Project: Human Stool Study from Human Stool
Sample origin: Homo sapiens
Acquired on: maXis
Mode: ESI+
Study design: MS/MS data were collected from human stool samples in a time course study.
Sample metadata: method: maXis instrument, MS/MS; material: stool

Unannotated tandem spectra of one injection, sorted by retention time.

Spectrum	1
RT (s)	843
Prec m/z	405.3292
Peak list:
97.029  18, 127.042  14, 130.916  11, 139.037  100, 139.059  17
140.043  13, 165.030  10, 168.993  10, 173.133  10, 177.091  10
195.109  12, 201.166  13, 234.980  13, 276.092  11, 291.284  11
317.273  10, 360.327  12, 405.330  41

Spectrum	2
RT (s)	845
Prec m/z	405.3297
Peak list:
109.101  8, 119.092  11, 127.040  7, 137.098  9, 139.038  100
140.108  8, 151.071  9, 163.016  9, 173.135  9, 176.034  8
187.120  25, 199.119  9, 271.177  8, 278.224  9, 289.090  8
334.248  8, 349.184  8, 360.311  8

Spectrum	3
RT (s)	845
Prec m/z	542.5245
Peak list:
135.111  8, 147.120  7, 224.240  7, 235.057  7, 236.233  21
247.129  8, 248.127  7, 254.240  11, 260.152  9, 263.130  7
265.210  7, 279.239  8, 280.258  11, 374.191  7, 503.269  8
522.474  8, 540.518  8, 542.520  100

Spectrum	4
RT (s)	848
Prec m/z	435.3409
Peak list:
135.118  6, 139.071  8, 149.128  5, 151.069  7, 156.072  5
168.147  5, 172.991  5, 189.008  5, 193.188  5, 207.046  5
216.179  5, 259.976  5, 319.254  16, 322.142  6, 397.181  5
416.347  5, 433.225  7, 435.340  100

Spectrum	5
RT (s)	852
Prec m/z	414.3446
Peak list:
95.084  6, 117.088  5, 121.100  5, 123.081  6, 135.116  8
149.132  8, 150.067  12, 151.074  100, 152.078  18, 164.081  7
165.088  12, 177.089  22, 191.104  28, 191.178  5, 205.120  13
247.238  11, 265.251  9, 414.343  13

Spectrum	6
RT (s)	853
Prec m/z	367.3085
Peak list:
98.895  6, 105.070  8, 130.063  7, 173.099  11, 175.144  9
183.178  12, 185.103  8, 186.111  13, 187.121  100, 188.123  28
199.123  12, 200.128  13, 211.123  9, 255.788  6, 284.291  8
350.322  9, 353.286  7, 367.306  55

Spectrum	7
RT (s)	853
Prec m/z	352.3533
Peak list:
126.094  5, 127.085  5, 140.103  7, 147.120  5, 162.912  5
174.125  6, 186.118  6, 210.887  5, 284.292  8, 284.331  6
285.292  5, 287.232  7, 303.774  6, 310.123  6, 332.731  6
340.279  6, 350.337  10, 352.355  100

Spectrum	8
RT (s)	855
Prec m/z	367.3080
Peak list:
133.101  9, 147.120  8, 149.072  7, 164.999  8, 173.109  14
174.113  13, 186.113  17, 186.953  8, 187.121  100, 188.125  16
199.119  17, 200.119  8, 215.175  12, 265.213  8, 345.808  8
349.325  11, 350.310  8, 367.308  45

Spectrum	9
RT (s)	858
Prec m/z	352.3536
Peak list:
72.023  9, 135.088  11, 140.101  7, 147.117  8, 149.087  7
172.096  8, 176.985  7, 186.114  11, 186.220  7, 187.122  100
198.102  9, 235.139  7, 305.244  9, 310.221  7, 312.320  8
313.207  7, 340.280  17, 352.354  51

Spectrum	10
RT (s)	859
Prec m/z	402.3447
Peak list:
121.066  9, 123.042  7, 136.052  44, 137.058  91, 138.065  49
139.072  12, 149.058  7, 150.066  20, 151.072  13, 163.072  24
164.077  7, 177.089  100, 178.091  19, 191.105  14, 192.110  11
285.260  8, 400.340  8, 402.344  70

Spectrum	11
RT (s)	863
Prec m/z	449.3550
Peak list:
110.057  8, 123.107  10, 124.077  7, 153.085  12, 179.077  7
187.010  7, 187.034  15, 191.143  9, 201.051  7, 222.846  7
225.080  7, 250.994  7, 267.270  10, 306.190  7, 319.258  26
320.263  12, 396.911  8, 449.357  100

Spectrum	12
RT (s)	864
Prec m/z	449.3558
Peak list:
136.083  7, 136.115  6, 149.043  8, 153.085  11, 157.066  6
163.089  8, 165.088  9, 187.034  100, 190.133  7, 213.043  7
309.297  7, 319.258  9, 338.180  7, 340.037  6, 429.385  7
442.073  7, 447.269  10, 449.357  100

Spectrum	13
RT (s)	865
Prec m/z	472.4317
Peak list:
137.060  21, 149.057  12, 151.072  53, 165.052  30, 167.068  99
175.070  16, 181.087  14, 192.076  16, 193.083  42, 203.106  30
207.098  37, 221.117  19, 235.130  17, 249.144  13, 361.278  15
413.337  17, 431.346  100, 469.383  25

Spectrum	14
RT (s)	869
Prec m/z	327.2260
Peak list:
119.081  14, 139.877  13, 146.097  15, 186.236  14, 192.872  12
210.890  15, 213.008  13, 220.872  19, 231.890  12, 235.880  13
240.139  13, 247.023  14, 253.904  12, 256.262  34, 284.292  15
285.183  12, 325.214  21, 327.226  100

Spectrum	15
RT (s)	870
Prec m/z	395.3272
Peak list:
107.047  6, 121.100  8, 134.098  8, 143.084  7, 145.099  6
147.128  6, 148.117  6, 157.100  9, 170.103  6, 185.131  6
189.000  8, 198.128  6, 213.158  7, 271.200  9, 272.215  5
379.310  7, 393.212  6, 395.327  100

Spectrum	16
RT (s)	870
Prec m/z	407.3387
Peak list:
130.069  12, 131.057  10, 174.114  11, 175.116  10, 186.110  14
187.118  79, 188.123  16, 199.121  23, 200.125  17, 213.098  10
213.136  16, 279.227  11, 312.188  11, 315.226  13, 392.309  12
405.214  10, 405.371  20, 407.339  100

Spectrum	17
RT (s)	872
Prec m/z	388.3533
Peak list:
107.085  4, 112.975  4, 119.081  4, 157.017  4, 166.119  6
167.126  7, 180.133  12, 189.889  4, 194.149  6, 208.171  5
247.176  4, 290.239  7, 304.264  7, 319.685  5, 357.302  4
386.283  5, 386.336  10, 388.351  100

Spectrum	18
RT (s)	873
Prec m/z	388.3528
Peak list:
110.107  5, 111.043  5, 119.956  5, 124.110  5, 131.083  8
161.040  6, 179.157  5, 180.137  13, 181.138  7, 188.143  5
219.175  5, 250.213  6, 290.246  7, 304.244  7, 341.206  5
386.287  8, 386.336  7, 388.353  100

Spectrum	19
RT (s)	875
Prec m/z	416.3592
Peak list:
107.050  2, 122.071  4, 123.078  5, 135.079  3, 150.066  27
151.073  100, 152.080  16, 153.050  3, 163.109  2, 164.081  5
165.085  2, 173.095  2, 177.088  10, 178.093  2, 191.104  27
192.108  5, 205.118  2, 416.360  34

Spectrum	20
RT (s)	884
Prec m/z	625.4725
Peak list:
127.118  11, 165.799  9, 167.989  8, 201.127  12, 220.127  9
233.160  10, 261.153  10, 275.162  11, 332.224  12, 345.172  10
474.445  13, 540.002  18, 597.477  9, 622.020  75, 623.033  18
623.371  23, 623.458  16, 625.471  100

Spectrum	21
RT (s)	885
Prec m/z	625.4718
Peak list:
166.096  20, 184.107  27, 185.943  12, 216.088  15, 233.147  17
261.141  13, 262.151  27, 332.227  19, 333.233  21, 373.957  14
452.088  15, 558.023  17, 605.985  13, 622.022  100, 623.030  34
623.376  49, 623.452  24, 625.470  48

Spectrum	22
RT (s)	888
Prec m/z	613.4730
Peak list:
109.102  10, 191.016  9, 204.169  9, 209.112  9, 253.131  9
315.193  9, 316.190  8, 317.210  12, 319.221  13, 321.237  19
322.240  12, 331.222  10, 332.287  8, 333.240  29, 335.145  11
335.231  11, 611.459  34, 613.470  100

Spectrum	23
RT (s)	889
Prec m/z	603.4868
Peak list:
133.126  5, 137.134  6, 183.964  5, 183.999  5, 212.158  6
223.131  6, 249.224  6, 299.283  5, 319.229  8, 321.235  50
321.325  6, 322.240  18, 323.195  9, 325.214  6, 329.930  6
475.449  5, 601.470  5, 603.487  100

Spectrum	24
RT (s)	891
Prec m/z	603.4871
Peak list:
49.973  12, 93.068  11, 134.098  8, 141.005  13, 165.095  10
203.176  13, 242.084  8, 282.022  10, 302.970  8, 315.229  10
321.236  54, 322.237  13, 323.191  8, 423.236  8, 450.390  12
523.188  11, 601.463  11, 603.488  100

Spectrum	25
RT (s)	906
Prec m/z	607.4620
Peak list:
111.049  11, 135.120  14, 137.098  11, 173.129  11, 177.122  12
193.162  10, 203.179  11, 277.183  10, 289.332  12, 305.987  10
325.207  33, 326.216  14, 327.241  10, 395.371  11, 605.391  13
605.436  17, 605.520  11, 607.459  100

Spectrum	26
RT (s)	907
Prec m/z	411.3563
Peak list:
95.083  6, 107.087  6, 109.060  11, 131.071  7, 137.956  6
140.826  6, 186.117  17, 187.121  77, 188.124  16, 189.120  6
199.117  13, 200.128  9, 213.134  23, 214.140  12, 217.185  7
394.324  14, 409.353  100, 411.360  10

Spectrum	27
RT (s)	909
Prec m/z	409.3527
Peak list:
109.097  3, 135.118  3, 163.142  3, 173.104  3, 185.103  3
186.110  4, 187.121  67, 188.121  10, 199.119  4, 200.133  3
201.132  4, 213.135  3, 253.045  3, 299.138  3, 367.301  3
394.327  5, 395.328  4, 409.353  100

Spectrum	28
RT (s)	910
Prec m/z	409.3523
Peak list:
110.078  3, 159.116  4, 161.133  3, 163.043  3, 173.104  5
175.145  5, 186.109  4, 187.121  56, 188.123  10, 193.176  4
199.121  7, 200.127  4, 213.138  4, 215.163  3, 370.446  3
394.328  7, 395.320  5, 409.351  100

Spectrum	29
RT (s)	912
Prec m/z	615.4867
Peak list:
47.040  19, 156.974  15, 175.104  14, 193.053  14, 195.040  14
209.109  15, 225.036  19, 317.209  24, 319.225  28, 320.218  18
321.240  34, 322.237  22, 323.257  21, 333.144  22, 335.142  17
335.212  17, 613.471  32, 615.488  100

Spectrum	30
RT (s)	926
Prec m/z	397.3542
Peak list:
146.085  10, 147.074  10, 185.101  9, 186.149  10, 187.121  39
188.124  26, 189.005  9, 199.131  19, 201.172  9, 214.149  15
215.166  10, 216.044  17, 243.955  9, 288.029  9, 331.184  10
333.253  10, 382.327  15, 397.352  100

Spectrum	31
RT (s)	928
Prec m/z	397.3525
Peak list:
118.965  3, 119.087  4, 153.020  4, 162.012  5, 186.112  6
187.121  61, 188.127  6, 199.021  4, 199.117  10, 213.137  7
225.056  4, 246.143  4, 284.277  4, 379.294  4, 382.327  13
389.787  4, 395.269  6, 397.352  100

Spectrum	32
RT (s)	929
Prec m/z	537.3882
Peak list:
107.087  9, 136.073  9, 167.796  10, 208.202  21, 224.239  16
236.235  52, 237.237  21, 252.264  9, 254.242  28, 255.247  9
264.265  100, 265.270  23, 282.270  16, 284.285  13, 415.806  9
520.499  12, 535.324  22, 537.383  21

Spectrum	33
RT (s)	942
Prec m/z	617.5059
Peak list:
135.116  2, 157.199  2, 236.253  2, 241.268  2, 291.240  2
320.863  2, 321.237  78, 322.241  14, 323.246  3, 324.906  2
329.956  2, 359.210  2, 488.841  2, 524.864  2, 556.808  2
615.329  2, 615.493  3, 617.505  100

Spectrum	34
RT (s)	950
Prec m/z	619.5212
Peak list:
96.098  10, 164.147  10, 170.997  9, 185.009  12, 193.058  9
211.023  10, 227.033  17, 253.074  9, 267.091  9, 309.952  9
321.235  33, 322.245  15, 323.254  49, 336.148  9, 337.155  19
539.994  13, 617.512  47, 619.524  100

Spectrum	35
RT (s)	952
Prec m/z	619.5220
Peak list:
95.083  5, 189.007  7, 191.000  4, 204.969  5, 306.114  4
319.277  5, 321.235  14, 323.253  32, 324.254  9, 335.165  6
337.165  10, 339.160  10, 362.295  4, 437.967  5, 478.001  7
528.186  4, 617.507  27, 619.523  100

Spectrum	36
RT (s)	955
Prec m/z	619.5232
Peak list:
185.010  10, 191.952  9, 199.028  7, 229.055  7, 267.087  15
269.097  11, 295.866  8, 321.237  14, 322.251  9, 322.302  7
323.253  42, 324.256  9, 337.164  11, 337.250  7, 338.168  11
557.996  8, 617.506  10, 619.523  100

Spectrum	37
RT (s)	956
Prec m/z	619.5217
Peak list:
107.054  6, 135.118  6, 165.020  7, 201.004  7, 211.017  8
227.065  7, 231.203  7, 243.215  6, 292.708  8, 323.252  39
323.289  7, 324.259  7, 430.289  7, 475.993  10, 477.997  8
539.993  9, 617.404  7, 619.524  100

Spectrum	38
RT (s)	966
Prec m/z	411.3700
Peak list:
134.143  8, 183.187  6, 186.123  6, 187.121  66, 188.127  7
200.127  11, 201.134  6, 202.074  7, 227.189  7, 242.275  12
300.204  7, 326.141  7, 335.242  7, 349.936  6, 350.330  8
363.117  7, 396.347  16, 411.370  100

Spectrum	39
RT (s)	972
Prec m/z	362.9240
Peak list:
107.083  10, 142.948  9, 158.962  100, 177.136  11, 185.019  10
218.096  9, 226.949  65, 254.110  8, 263.112  9, 269.309  10
283.870  8, 300.225  8, 322.197  8, 322.279  8, 360.210  11
361.144  17, 361.306  10, 361.334  10

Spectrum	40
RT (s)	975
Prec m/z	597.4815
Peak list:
119.081  12, 133.086  12, 144.075  13, 155.100  15, 158.965  23
166.090  22, 177.105  15, 178.111  12, 226.953  37, 226.982  13
287.145  17, 301.211  15, 414.764  12, 420.060  12, 436.829  14
542.624  12, 595.537  21, 597.481  100

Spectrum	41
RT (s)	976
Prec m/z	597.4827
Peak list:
100.079  14, 102.066  15, 133.085  24, 135.112  13, 142.932  13
142.965  16, 166.087  15, 177.107  21, 205.113  15, 210.133  17
289.160  13, 301.220  22, 302.212  13, 312.323  20, 363.220  14
392.208  15, 516.933  16, 597.479  100

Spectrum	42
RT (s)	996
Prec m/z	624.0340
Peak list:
125.993  1, 245.938  1, 311.944  1, 331.953  2, 333.949  1
351.960  2, 393.971  3, 413.975  3, 415.975  3, 455.986  4
457.981  2, 475.994  3, 477.988  5, 540.005  14, 541.003  3
558.017  5, 622.029  100, 624.032  4

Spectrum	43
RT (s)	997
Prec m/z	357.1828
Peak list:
145.005  17, 159.023  16, 173.038  19, 191.010  16, 201.073  23
205.025  20, 207.026  15, 229.100  22, 233.057  17, 259.075  16
288.106  16, 297.162  23, 298.169  19, 299.173  26, 325.157  29
346.769  16, 355.166  42, 357.182  100

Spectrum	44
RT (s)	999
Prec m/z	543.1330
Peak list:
172.862  21, 173.862  25, 190.871  71, 202.871  19, 203.890  19
208.886  26, 218.865  35, 220.880  23, 226.893  53, 236.880  32
244.868  19, 246.863  100, 254.890  23, 262.877  25, 264.874  75
265.878  21, 282.881  46, 379.244  19

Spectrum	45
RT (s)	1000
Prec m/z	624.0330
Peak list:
289.940  3, 290.927  1, 291.937  1, 329.958  1, 331.953  2
351.956  2, 393.970  3, 413.978  2, 415.974  2, 455.985  4
457.984  2, 475.991  4, 477.988  7, 540.007  16, 541.006  2
558.017  6, 622.029  100, 624.034  4

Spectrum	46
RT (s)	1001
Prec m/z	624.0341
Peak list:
125.991  1, 269.936  1, 289.945  1, 290.926  1, 331.951  2
349.962  1, 351.960  2, 393.971  4, 413.976  2, 415.970  2
455.987  3, 475.993  4, 477.987  5, 540.004  15, 541.008  2
558.014  4, 622.029  100, 624.033  3

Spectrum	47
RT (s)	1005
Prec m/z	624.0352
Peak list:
269.936  1, 289.945  1, 291.938  1, 331.954  3, 351.961  2
393.969  4, 413.976  2, 415.970  2, 455.985  3, 475.991  4
477.990  6, 478.990  1, 540.007  12, 541.009  2, 558.014  4
622.029  100, 624.034  3

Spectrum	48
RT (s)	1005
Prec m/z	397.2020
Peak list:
113.963  32, 115.960  91, 133.967  22, 174.029  21, 176.872  39
186.958  20, 192.871  29, 208.886  25, 210.879  20, 220.861  100
228.892  21, 238.874  83, 240.866  20, 247.931  23, 256.883  60
332.860  20, 350.871  30, 355.191  28

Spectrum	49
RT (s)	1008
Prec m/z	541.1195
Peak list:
172.860  34, 190.871  38, 200.871  20, 201.874  13, 202.874  38
208.882  30, 218.865  23, 226.893  33, 236.881  14, 245.874  23
246.862  97, 254.892  20, 263.876  13, 264.873  96, 282.881  100
395.188  14, 475.102  23, 493.119  24

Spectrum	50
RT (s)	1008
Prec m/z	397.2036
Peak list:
115.959  47, 131.974  25, 133.970  29, 192.868  33, 204.888  20
204.971  27, 210.876  29, 218.866  21, 219.865  21, 220.863  52
228.888  29, 238.871  86, 247.934  26, 254.886  22, 256.883  100
269.935  24, 295.976  28, 350.874  33

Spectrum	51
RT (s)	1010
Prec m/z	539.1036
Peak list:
172.860  21, 190.869  26, 202.871  22, 208.882  39, 218.866  51
220.882  22, 226.890  21, 246.860  54, 254.888  27, 262.878  21
264.871  89, 282.884  100, 309.159  18, 347.181  25, 457.091  27
458.097  20, 475.106  29, 493.118  23

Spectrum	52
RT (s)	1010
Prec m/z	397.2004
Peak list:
97.971  21, 113.962  21, 115.959  100, 125.991  21, 132.885  28
133.970  38, 140.998  19, 176.871  39, 220.863  54, 228.889  20
236.878  23, 238.875  43, 254.887  29, 256.881  48, 311.952  21
332.860  25, 350.876  31, 353.964  19

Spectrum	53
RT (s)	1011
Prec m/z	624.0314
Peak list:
247.932  1, 289.942  2, 309.953  1, 331.954  3, 351.961  1
353.953  1, 373.968  1, 393.972  5, 413.978  2, 415.972  3
455.986  3, 475.994  4, 477.987  6, 540.005  16, 541.003  2
558.015  5, 622.029  100, 624.028  4

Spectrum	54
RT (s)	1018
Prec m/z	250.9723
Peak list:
109.960  10, 113.963  10, 115.959  100, 116.962  15, 117.960  20
130.983  10, 133.969  35, 136.950  9, 137.957  15, 151.978  15
152.866  10, 170.884  10, 172.893  9, 174.902  19, 183.850  11
196.115  10, 196.887  10, 224.929  15

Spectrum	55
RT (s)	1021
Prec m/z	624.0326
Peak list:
287.947  2, 289.942  2, 291.937  1, 311.946  1, 331.952  3
351.957  3, 393.972  3, 413.976  3, 415.973  3, 455.986  4
475.992  5, 477.987  8, 478.993  1, 540.006  16, 541.007  2
558.015  4, 622.029  100, 624.034  2
